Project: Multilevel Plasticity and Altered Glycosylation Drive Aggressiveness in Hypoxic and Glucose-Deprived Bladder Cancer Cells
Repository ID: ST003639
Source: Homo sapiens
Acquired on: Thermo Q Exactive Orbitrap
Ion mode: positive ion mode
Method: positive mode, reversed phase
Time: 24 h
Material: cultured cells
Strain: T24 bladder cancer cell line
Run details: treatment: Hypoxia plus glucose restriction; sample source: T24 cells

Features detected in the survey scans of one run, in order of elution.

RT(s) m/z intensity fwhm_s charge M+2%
317 74.0608 5.6e5 351 - -
322 110.5221 8.4e5 35 - -
326 440.2769 3.3e7 8 1 3
326 268.1151 7.4e6 9 2 -
326 104.1075 4.8e6 9 1 -
326 239.6156 4.2e6 9 2 -
326 260.1289 4.1e6 9 2 -
326 467.2368 1.7e6 6 2 -
326 459.2504 1.6e6 8 2 -
326 267.6168 1.4e6 8 - -
326 462.2589 1.3e6 6 1 -
326 252.1401 1.1e6 9 2 -
326 524.2295 9.8e5 9 1 -
326 540.2018 9.1e5 9 1 -
326 310.0911 8.2e5 9 2 -
326 494.1966 5.0e5 8 2 -
326 318.0774 4.9e5 9 2 -
326 486.2104 4.6e5 8 2 -
326 247.6018 4.6e5 8 2 -
326 289.5778 4.6e5 9 - -
326 482.2456 4.1e5 8 1 -
326 466.7385 4.1e5 6 - -
326 267.1174 4.0e5 9 - -
326 281.5919 3.6e5 9 2 -
329 158.1540 2.2e6 10 1 -
330 214.1802 7.1e5 7 - -
334 88.0763 4.0e5 373 - -
336 172.1696 6.8e5 10 - -
339 249.2060 3.8e6 9 1 -
339 145.0352 1.1e6 228 1 -
339 271.1878 7.2e5 9 1 -
339 173.1537 4.9e5 9 - -
339 154.0050 3.7e5 305 - -
340 81.5213 3.8e6 17 - -
340 89.5074 3.7e6 23 - -
340 184.0029 5.7e5 370 - -
341 302.3051 2.7e6 9 1 -
342 90.5265 4.4e6 177 - -
342 123.0406 3.3e6 292 1 -
344 181.9882 2.3e6 374 - -
